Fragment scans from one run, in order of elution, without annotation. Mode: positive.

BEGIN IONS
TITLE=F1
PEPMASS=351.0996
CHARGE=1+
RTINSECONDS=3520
58.947 11
64.990 12
68.919 7
87.026 12
94.871 7
97.081 10
99.059 12
101.043 100
164.025 8
167.034 6
179.080 8
209.161 10
213.932 7
216.984 7
217.993 7
220.957 8
228.014 55
239.090 7
240.877 8
246.057 9
256.150 6
269.086 8
275.231 14
291.232 20
303.938 7
322.287 6
323.014 9
333.184 6
END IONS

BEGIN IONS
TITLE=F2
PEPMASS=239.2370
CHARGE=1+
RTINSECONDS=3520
44.939 60
54.913 8
57.008 27
58.895 18
66.901 7
71.098 14
72.978 48
83.071 10
84.971 9
89.063 45
91.046 85
92.938 9
97.006 13
105.102 47
107.131 8
109.104 9
113.062 7
118.896 9
121.125 9
123.071 12
133.046 13
137.005 12
149.093 10
155.030 8
162.893 18
175.189 10
183.143 7
221.049 100
END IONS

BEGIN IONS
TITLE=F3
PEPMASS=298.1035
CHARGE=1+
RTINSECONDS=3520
73.095 38
74.032 23
75.071 10
81.014 24
81.974 13
83.069 19
90.990 43
91.988 16
93.041 27
98.032 19
99.036 25
109.141 13
111.049 16
133.137 12
137.138 16
157.054 12
163.043 10
224.174 12
226.105 100
227.118 65
228.020 70
230.077 13
262.001 9
267.979 12
269.916 22
280.155 22
282.013 26
283.895 27
END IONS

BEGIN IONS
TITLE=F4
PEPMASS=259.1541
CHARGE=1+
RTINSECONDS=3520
56.967 22
69.012 21
71.070 31
81.094 20
83.059 27
99.049 40
101.031 47
111.083 47
121.081 31
122.989 23
129.117 53
131.018 21
132.989 22
147.151 26
148.882 21
159.049 100
161.036 23
175.124 49
177.196 24
182.972 27
185.018 24
189.078 27
199.113 46
203.194 33
213.084 36
215.020 33
217.103 26
241.120 22
END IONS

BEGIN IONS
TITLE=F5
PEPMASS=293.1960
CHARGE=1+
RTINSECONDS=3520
56.991 2
58.944 1
72.963 20
90.990 22
209.035 1
210.948 1
225.059 100
225.952 1
226.985 15
228.780 1
END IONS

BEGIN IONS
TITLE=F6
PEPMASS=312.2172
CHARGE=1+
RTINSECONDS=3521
56.991 12
58.909 5
72.946 24
73.940 6
87.042 4
89.057 9
91.029 23
91.981 6
97.112 4
105.128 4
109.069 6
121.134 7
125.012 5
133.127 4
203.249 4
221.065 32
222.080 87
225.074 31
226.063 44
226.756 5
227.925 11
229.212 5
231.220 6
238.144 6
238.994 48
240.013 100
249.111 9
294.148 7
END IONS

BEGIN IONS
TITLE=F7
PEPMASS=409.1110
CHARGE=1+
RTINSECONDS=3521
57.015 8
69.012 9
70.026 4
71.087 5
84.109 4
90.904 4
120.153 5
122.916 6
137.125 4
167.105 4
179.188 5
184.969 4
210.871 8
228.835 71
229.218 25
230.206 4
236.861 5
265.825 5
271.041 100
281.245 4
289.017 4
293.844 4
294.361 4
305.169 3
315.006 5
350.708 6
361.148 4
367.319 4
END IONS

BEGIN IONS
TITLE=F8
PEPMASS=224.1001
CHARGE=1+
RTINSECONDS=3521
57.074 6
58.031 6
58.961 6
72.997 13
73.991 20
79.040 5
84.903 6
87.989 7
90.088 6
90.980 10
92.033 7
92.949 8
94.011 5
95.069 7
100.092 20
104.853 7
119.084 6
120.874 8
125.168 5
132.944 8
137.131 8
149.069 52
150.069 100
156.855 8
177.871 16
196.083 14
201.033 9
210.032 19
END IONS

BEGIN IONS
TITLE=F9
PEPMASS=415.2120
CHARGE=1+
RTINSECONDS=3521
70.931 4
72.004 5
73.015 71
83.019 4
91.023 55
96.939 4
109.018 3
119.079 67
121.105 4
135.095 3
138.891 4
181.094 4
187.193 4
213.090 4
219.925 8
224.994 6
243.133 3
245.100 3
254.924 11
273.343 4
274.973 6
289.240 4
302.946 4
324.258 5
341.916 4
344.885 100
345.363 5
346.388 4
END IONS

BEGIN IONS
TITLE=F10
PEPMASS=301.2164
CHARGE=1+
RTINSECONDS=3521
56.910 18
68.980 19
82.868 33
85.060 33
97.096 24
99.033 44
101.092 23
109.017 32
122.879 16
126.142 47
133.037 48
133.891 16
160.968 30
173.016 62
180.884 27
197.211 16
205.109 17
215.090 29
215.984 29
237.183 22
241.854 100
242.156 87
245.114 26
254.953 56
259.845 31
268.842 20
282.846 20
283.184 53
END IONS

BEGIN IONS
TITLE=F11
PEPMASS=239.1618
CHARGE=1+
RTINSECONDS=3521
42.909 15
55.017 17
58.920 12
60.911 9
72.950 32
74.046 10
85.031 10
89.097 25
90.060 16
91.031 51
92.089 16
95.958 8
98.026 10
100.921 10
104.935 13
107.051 9
110.047 8
121.073 10
135.043 8
144.964 8
159.036 7
164.001 14
172.158 7
176.939 8
212.059 10
216.958 11
222.134 100
223.185 8
END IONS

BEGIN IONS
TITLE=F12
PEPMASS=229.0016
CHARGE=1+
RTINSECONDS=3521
43.943 19
54.930 23
56.978 21
68.989 38
69.937 27
86.114 17
97.108 24
97.937 30
100.035 84
100.998 78
107.093 20
108.062 46
109.039 100
113.139 31
115.049 17
121.070 27
131.098 17
141.872 29
147.964 24
149.030 21
152.957 29
156.142 29
159.930 17
184.209 35
186.085 18
193.914 20
202.040 64
211.979 28
END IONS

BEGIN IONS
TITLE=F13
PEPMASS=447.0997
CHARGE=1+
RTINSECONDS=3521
56.994 16
70.977 20
72.953 23
75.033 5
90.981 20
93.016 9
99.058 20
140.903 3
149.036 85
150.059 3
150.979 6
167.000 20
168.811 3
204.217 3
223.251 4
225.120 8
226.965 4
326.989 10
340.929 5
341.322 3
342.905 17
345.132 4
358.949 30
359.899 9
360.891 100
402.148 2
428.983 3
430.969 4
END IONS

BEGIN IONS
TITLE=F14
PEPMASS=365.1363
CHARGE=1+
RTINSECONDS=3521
57.034 74
71.082 31
85.079 29
90.934 32
109.033 41
111.080 47
122.998 63
137.101 51
147.040 30
149.055 100
165.082 30
173.006 34
173.801 35
199.007 40
207.826 29
216.856 50
223.900 32
233.839 41
251.041 50
272.765 46
276.975 60
301.950 45
305.135 32
308.881 53
309.274 31
312.274 35
329.132 60
356.402 32
END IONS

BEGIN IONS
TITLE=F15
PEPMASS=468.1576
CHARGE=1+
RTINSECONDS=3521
96.999 12
141.998 100
169.065 11
210.219 10
215.119 11
229.079 11
250.843 13
275.953 9
289.723 9
290.220 11
296.992 10
303.928 8
309.975 9
331.846 8
337.007 9
347.674 8
356.001 14
358.171 11
362.855 12
377.225 9
380.000 9
384.213 9
390.120 22
396.313 10
396.770 11
414.021 8
423.176 13
450.048 19
END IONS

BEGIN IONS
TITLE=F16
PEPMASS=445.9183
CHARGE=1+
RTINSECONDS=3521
73.012 25
74.050 4
91.055 20
92.002 5
99.017 72
149.081 14
150.040 8
167.016 16
168.116 13
209.058 9
221.030 3
223.010 5
223.925 3
225.050 7
226.125 5
240.139 3
240.937 3
318.877 6
325.763 4
326.150 5
340.829 8
341.966 11
342.302 8
343.893 5
358.062 4
358.983 30
359.988 100
429.988 3
END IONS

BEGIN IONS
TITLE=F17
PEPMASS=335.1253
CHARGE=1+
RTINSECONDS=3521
57.039 15
71.093 16
85.063 17
97.102 6
111.953 6
121.010 37
132.928 8
142.946 6
147.059 7
148.979 100
164.997 8
173.164 5
177.073 7
186.911 7
204.937 9
208.201 6
221.956 8
222.880 6
225.072 23
240.987 45
259.203 7
262.874 6
275.261 10
276.116 11
292.005 6
300.209 8
303.194 6
316.999 6
END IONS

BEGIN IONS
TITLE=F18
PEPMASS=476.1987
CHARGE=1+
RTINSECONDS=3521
73.002 27
149.024 38
149.932 37
150.925 27
166.961 37
167.988 28
169.057 28
221.981 27
222.927 48
224.027 43
225.028 51
225.998 56
227.054 64
228.065 56
239.057 62
240.072 69
241.054 40
241.926 68
296.196 32
297.001 47
298.045 65
300.080 49
302.019 79
316.173 25
355.937 39
370.059 34
371.125 36
372.185 100
END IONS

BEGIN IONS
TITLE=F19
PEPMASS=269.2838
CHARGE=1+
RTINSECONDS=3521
56.944 8
69.099 5
71.007 3
81.064 7
83.041 6
85.052 2
95.011 1
97.015 4
99.039 100
109.045 1
111.045 1
121.125 2
123.009 1
125.006 2
135.089 1
137.064 1
141.938 1
165.139 1
184.866 1
187.167 1
195.081 2
211.039 1
250.778 1
END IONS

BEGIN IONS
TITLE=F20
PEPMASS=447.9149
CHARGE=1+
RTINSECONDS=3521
56.958 11
73.015 18
74.985 14
91.000 28
98.906 69
150.093 12
167.160 16
172.874 12
209.039 61
210.929 30
225.069 8
225.951 14
229.227 5
240.811 9
247.993 6
297.995 7
318.902 19
320.941 40
343.842 12
360.035 26
361.092 38
362.003 100
377.781 6
402.111 5
403.985 6
408.184 6
430.679 13
432.055 12
END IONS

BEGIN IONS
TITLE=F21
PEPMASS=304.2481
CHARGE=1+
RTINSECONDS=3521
56.987 7
68.985 100
71.016 6
80.979 11
87.984 5
95.010 11
99.011 27
107.086 4
109.060 6
112.993 44
117.030 4
123.003 4
142.986 6
144.995 5
145.902 2
173.177 2
181.867 3
188.853 10
199.066 15
211.251 3
214.876 9
216.032 4
219.154 3
232.995 5
244.241 5
257.995 9
275.846 3
287.163 7
END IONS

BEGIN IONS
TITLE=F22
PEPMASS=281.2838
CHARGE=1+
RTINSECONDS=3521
54.906 19
56.911 41
70.975 12
72.985 39
81.078 15
85.038 10
91.001 53
97.099 30
109.091 11
110.963 12
121.017 13
123.052 24
124.836 6
135.011 9
137.019 17
147.169 7
149.122 12
150.125 13
150.987 30
161.168 7
165.161 5
193.199 11
216.833 7
225.064 13
239.002 10
265.030 47
266.999 100
269.172 11
END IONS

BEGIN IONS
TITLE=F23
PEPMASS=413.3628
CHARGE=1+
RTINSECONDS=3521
56.951 72
82.946 14
85.030 89
94.945 16
100.070 37
100.961 84
110.997 47
125.067 20
128.990 35
164.888 17
188.979 50
199.085 22
225.050 16
227.243 22
229.093 15
239.069 14
240.838 15
273.303 18
275.335 15
286.135 16
300.976 100
320.947 27
322.916 21
326.158 33
329.344 18
357.276 14
360.031 20
395.321 20
END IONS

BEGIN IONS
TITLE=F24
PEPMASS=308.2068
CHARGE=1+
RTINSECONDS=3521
44.989 9
70.941 11
72.940 21
80.919 8
83.012 15
87.083 8
91.069 11
95.026 14
96.065 6
101.015 100
106.926 7
115.092 6
120.885 12
128.918 13
145.962 6
149.150 17
150.956 10
154.010 6
161.890 7
170.946 12
199.130 6
208.171 11
213.945 9
225.030 5
231.077 7
240.061 11
248.838 17
291.155 13
END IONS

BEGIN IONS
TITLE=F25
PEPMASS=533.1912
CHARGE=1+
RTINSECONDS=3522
72.980 28
82.936 9
87.945 8
90.975 17
102.140 9
149.038 45
167.068 33
167.941 14
174.880 8
221.033 64
222.047 36
225.081 54
226.059 41
226.941 11
239.103 100
240.034 71
281.088 10
281.946 12
286.085 9
295.159 22
296.097 14
299.063 45
299.966 23
314.048 12
326.665 18
369.068 12
449.355 18
496.878 9
END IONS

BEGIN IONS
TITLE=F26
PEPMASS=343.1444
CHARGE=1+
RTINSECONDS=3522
56.999 11
73.013 55
75.019 11
85.105 6
91.085 55
92.010 10
93.089 19
97.020 5
99.034 11
100.079 5
101.073 10
104.994 53
120.951 5
123.026 9
125.141 11
132.965 5
160.975 8
163.090 100
201.985 19
203.182 7
214.932 6
219.268 6
220.066 37
265.161 7
274.740 5
278.906 8
325.357 5
327.048 14
END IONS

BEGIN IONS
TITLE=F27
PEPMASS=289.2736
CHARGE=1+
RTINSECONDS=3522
56.980 40
71.092 57
81.036 42
85.074 52
95.069 16
99.002 100
113.071 15
115.028 31
119.079 31
121.113 43
125.139 41
133.031 23
135.037 19
137.006 28
147.037 36
147.937 21
149.152 17
159.079 25
163.171 43
172.993 16
174.933 14
188.891 25
191.207 16
213.068 18
215.075 40
217.122 18
229.084 26
271.159 55
END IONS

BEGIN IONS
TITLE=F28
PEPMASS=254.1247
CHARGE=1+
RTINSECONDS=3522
54.928 18
57.015 55
57.936 17
69.048 15
86.963 31
92.913 21
95.032 100
105.050 28
109.138 22
111.119 28
118.984 23
130.955 18
133.046 19
139.941 18
141.003 15
159.075 24
161.111 17
172.120 25
176.122 16
180.038 19
195.128 22
197.068 23
197.970 39
208.012 16
209.163 23
236.187 58
237.100 23
248.729 21
END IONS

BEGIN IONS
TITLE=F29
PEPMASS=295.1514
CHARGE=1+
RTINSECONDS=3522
57.010 2
73.005 20
74.964 1
91.027 23
209.056 1
225.021 100
227.012 16
228.934 2
END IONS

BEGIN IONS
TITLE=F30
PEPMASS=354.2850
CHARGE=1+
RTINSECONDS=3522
57.015 22
59.007 100
68.999 8
71.091 10
73.040 13
83.114 18
86.118 13
87.072 53
88.063 47
99.053 13
101.039 15
103.014 50
112.005 15
117.142 13
119.089 11
123.109 15
151.076 13
192.979 8
202.942 14
205.042 8
224.965 9
229.936 11
272.065 8
273.231 11
283.976 9
309.159 16
336.232 11
337.178 8
END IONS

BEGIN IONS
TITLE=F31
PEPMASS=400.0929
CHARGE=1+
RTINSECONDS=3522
56.925 99
57.999 60
71.064 65
83.088 22
85.010 49
86.035 27
87.959 100
101.054 74
111.081 83
128.865 47
130.060 33
147.059 31
200.033 35
202.007 15
210.930 16
212.949 21
214.866 16
225.211 21
241.021 22
255.266 26
258.938 19
266.990 16
271.108 15
297.972 28
300.280 33
337.117 17
347.152 31
371.443 22
END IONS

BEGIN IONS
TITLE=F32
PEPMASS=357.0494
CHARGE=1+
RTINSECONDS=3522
54.948 7
56.982 10
73.028 63
74.013 5
74.931 21
91.062 67
92.097 8
93.042 14
99.071 9
140.922 6
177.140 5
200.139 5
201.213 5
227.063 6
234.246 7
268.810 13
270.892 9
271.267 8
281.154 6
283.154 9
284.748 13
285.074 23
286.027 11
287.029 100
302.677 6
311.028 5
322.112 7
339.107 6
END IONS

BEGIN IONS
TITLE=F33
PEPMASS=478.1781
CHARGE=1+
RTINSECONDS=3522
72.911 20
91.078 12
148.984 48
149.819 12
150.987 14
166.996 43
168.073 12
169.112 15
221.040 50
222.079 20
223.064 71
224.991 78
226.069 38
227.016 62
239.029 80
240.047 43
241.083 72
283.083 14
294.882 20
295.224 25
296.218 21
297.079 100
299.104 47
300.038 31
301.044 74
357.117 21
369.248 12
371.095 100
END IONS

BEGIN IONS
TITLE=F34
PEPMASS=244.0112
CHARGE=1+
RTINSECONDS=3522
54.900 99
56.978 4
58.065 3
73.072 32
83.019 100
84.956 14
96.992 3
103.009 3
111.977 11
115.931 3
116.861 6
123.146 3
129.991 6
131.900 8
141.999 3
150.054 3
157.932 7
159.974 38
161.994 3
162.927 3
167.898 4
170.079 7
188.027 9
202.080 3
213.945 4
216.000 19
226.034 11
233.936 7
END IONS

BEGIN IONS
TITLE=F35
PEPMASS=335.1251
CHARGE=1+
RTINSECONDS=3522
71.036 40
100.001 23
120.895 33
121.850 25
129.148 41
134.934 29
148.963 100
150.012 45
151.092 69
158.852 22
161.028 46
187.133 22
199.889 74
206.065 37
222.228 60
225.105 25
238.057 24
241.168 29
241.873 22
270.113 22
273.958 22
276.141 25
277.069 21
291.042 34
296.023 21
301.330 50
313.142 45
318.660 36
END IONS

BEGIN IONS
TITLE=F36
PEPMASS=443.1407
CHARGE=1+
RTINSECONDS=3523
71.057 11
81.080 1
121.034 5
139.096 14
149.039 2
157.112 1
166.986 2
185.092 24
203.127 100
221.143 2
221.980 3
239.092 3
240.105 4
315.291 3
END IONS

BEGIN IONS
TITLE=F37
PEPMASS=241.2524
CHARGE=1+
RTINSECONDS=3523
55.002 71
56.954 74
69.009 71
71.074 66
80.960 26
83.030 58
91.001 21
94.929 34
97.095 41
101.075 20
104.990 38
107.063 32
109.017 27
111.037 42
114.117 29
114.977 20
120.922 25
123.105 24
125.061 22
126.985 20
135.090 35
148.917 34
159.077 32
163.208 22
177.129 22
185.107 27
194.874 31
223.069 100
END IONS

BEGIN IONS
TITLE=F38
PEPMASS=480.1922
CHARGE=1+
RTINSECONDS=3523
91.038 23
150.940 43
168.172 27
223.191 91
224.127 50
225.069 60
225.919 27
227.043 46
240.188 22
241.076 90
241.818 27
243.083 44
285.123 45
298.218 34
299.053 73
300.981 59
301.934 21
303.032 36
331.098 24
344.862 29
354.979 23
355.853 47
358.903 31
371.053 40
373.039 100
373.885 44
452.055 24
462.114 33
END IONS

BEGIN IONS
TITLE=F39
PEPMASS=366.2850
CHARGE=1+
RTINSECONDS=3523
56.989 70
58.963 79
72.003 12
85.074 10
88.016 24
89.082 10
99.015 12
101.013 100
114.922 27
141.131 10
142.023 20
157.023 25
163.079 11
189.109 42
192.033 19
216.945 12
227.782 11
233.138 12
248.122 11
280.060 13
285.117 12
289.063 25
309.960 11
320.337 19
324.101 22
338.160 13
348.158 10
349.230 34
END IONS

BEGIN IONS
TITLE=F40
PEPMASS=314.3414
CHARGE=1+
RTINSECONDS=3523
56.975 4
68.968 2
71.058 2
73.076 1
79.009 2
81.104 28
91.022 100
92.022 51
97.037 2
99.008 10
100.050 2
125.022 1
148.909 44
149.949 29
153.005 3
225.089 61
226.068 2
END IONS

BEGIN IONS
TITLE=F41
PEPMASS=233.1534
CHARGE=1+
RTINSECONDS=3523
58.909 67
69.009 44
70.896 23
71.978 42
81.002 22
93.073 50
94.994 42
97.082 51
98.962 26
99.940 25
101.073 31
105.083 53
109.079 47
120.891 27
133.075 45
135.171 22
145.016 83
148.983 72
158.939 66
161.049 35
173.187 61
176.807 26
177.159 47
187.119 44
194.882 47
197.179 52
215.095 100
219.161 23
END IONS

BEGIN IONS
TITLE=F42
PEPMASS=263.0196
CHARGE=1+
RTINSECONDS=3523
57.057 10
64.937 8
69.022 10
70.942 9
83.007 8
91.052 9
94.994 14
99.012 10
100.886 7
107.076 8
109.007 12
123.147 17
133.045 16
137.084 8
145.083 13
147.007 26
156.992 7
161.012 11
161.922 13
163.002 21
175.034 17
191.116 15
206.883 11
217.099 26
219.031 13
221.116 14
245.179 30
263.019 100
END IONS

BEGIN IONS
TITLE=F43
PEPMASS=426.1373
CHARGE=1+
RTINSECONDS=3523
90.928 2
98.934 4
100.056 2
100.945 7
110.992 2
210.210 4
210.923 2
218.174 2
228.247 4
228.981 100
230.974 3
233.046 2
247.050 4
268.232 2
271.010 58
288.900 4
297.040 2
331.734 2
333.014 2
341.111 2
347.133 2
349.068 24
354.384 4
366.214 2
368.921 2
379.898 2
390.018 2
408.215 4
END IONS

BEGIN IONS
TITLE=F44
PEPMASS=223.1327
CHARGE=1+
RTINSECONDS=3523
54.924 2
56.919 3
62.961 1
69.072 1
73.046 20
74.032 2
74.986 7
80.935 2
83.074 3
89.059 1
91.053 15
92.077 3
93.035 9
95.004 3
98.952 2
107.064 2
111.067 2
121.074 6
123.092 2
135.124 2
138.970 2
144.931 1
149.016 100
163.160 3
177.050 8
205.167 3
208.938 10
211.201 2
END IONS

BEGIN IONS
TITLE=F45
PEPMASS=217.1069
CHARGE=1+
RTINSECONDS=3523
44.916 1
54.904 2
57.032 2
68.996 1
77.054 21
81.099 2
95.080 100
100.966 1
105.076 17
107.054 2
109.122 1
119.012 1
121.060 3
123.060 1
131.065 1
135.059 2
140.992 34
145.010 2
159.031 2
161.022 5
163.048 1
175.195 1
177.060 2
201.130 4
203.095 3
END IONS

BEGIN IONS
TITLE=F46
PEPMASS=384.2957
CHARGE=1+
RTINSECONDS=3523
56.964 36
58.966 100
80.942 10
83.935 13
86.106 12
86.953 11
87.936 9
100.997 19
109.026 14
120.970 23
127.928 19
134.068 11
140.015 9
169.095 13
175.116 17
202.013 19
221.157 16
281.189 12
290.068 11
297.172 10
302.310 14
310.281 10
313.125 25
325.770 21
334.943 21
340.021 10
366.399 22
367.116 18
END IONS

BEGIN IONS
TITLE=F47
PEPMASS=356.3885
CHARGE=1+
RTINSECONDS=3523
56.900 27
68.931 9
72.987 41
74.028 21
81.104 7
83.092 8
87.056 8
90.989 57
91.963 23
95.133 10
111.124 7
133.066 6
158.204 6
161.183 14
176.039 10
177.183 5
179.176 6
205.225 11
226.991 5
235.259 7
249.236 41
253.068 8
268.856 5
269.848 16
284.332 5
285.065 33
285.966 100
340.020 5
END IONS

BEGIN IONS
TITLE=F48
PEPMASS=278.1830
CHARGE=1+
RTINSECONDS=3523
56.965 12
58.085 20
60.008 59
69.066 8
80.995 23
108.073 29
123.046 11
125.006 8
133.161 21
140.855 10
147.142 11
155.136 11
156.857 10
157.985 16
158.956 15
159.964 22
161.094 19
171.860 13
175.014 10
181.167 8
200.970 26
204.087 14
213.831 18
222.040 22
232.210 21
235.835 9
236.184 100
261.051 17
END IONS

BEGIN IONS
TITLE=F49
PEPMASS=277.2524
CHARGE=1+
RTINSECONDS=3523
54.987 4
57.059 23
81.024 5
105.070 8
107.014 4
119.048 7
131.105 6
133.071 9
139.079 7
144.945 5
147.128 4
149.123 4
154.933 4
156.967 31
159.055 31
161.135 8
171.062 13
175.132 4
177.150 12
179.106 10
180.944 3
183.094 10
201.105 3
203.111 5
221.180 14
231.087 4
235.157 100
259.026 3
END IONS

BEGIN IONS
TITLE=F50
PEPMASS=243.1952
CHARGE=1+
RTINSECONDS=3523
55.043 82
56.947 30
70.891 17
81.000 25
95.036 28
99.033 18
101.995 12
104.935 10
111.072 25
113.068 100
117.003 14
123.072 18
131.033 18
132.991 17
142.038 12
145.051 28
148.966 19
153.096 10
157.126 28
159.006 11
161.003 19
172.903 20
187.024 23
199.005 13
201.210 16
212.948 12
215.011 21
225.895 12
END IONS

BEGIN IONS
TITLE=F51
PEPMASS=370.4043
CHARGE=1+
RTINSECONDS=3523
56.939 6
71.039 3
73.070 9
91.105 13
111.032 9
118.028 2
149.045 96
149.968 42
159.012 2
164.854 4
166.960 76
167.946 51
168.920 4
177.038 3
225.117 7
226.080 4
227.228 8
280.991 9
282.041 19
284.009 5
289.055 3
298.031 4
298.889 22
299.228 12
299.985 100
317.230 3
327.091 4
328.031 29
END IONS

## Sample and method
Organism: Homo sapiens
MS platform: Orbitrap Eclipse
Preparation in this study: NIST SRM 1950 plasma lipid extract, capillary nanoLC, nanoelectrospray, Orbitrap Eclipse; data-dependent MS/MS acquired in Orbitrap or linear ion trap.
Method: MS/MS in quadrupole linear ion trap
Material: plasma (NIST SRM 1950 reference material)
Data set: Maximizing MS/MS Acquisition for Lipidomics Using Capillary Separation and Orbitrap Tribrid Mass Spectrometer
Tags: lipidomics, nanoLC, tribrid instrument
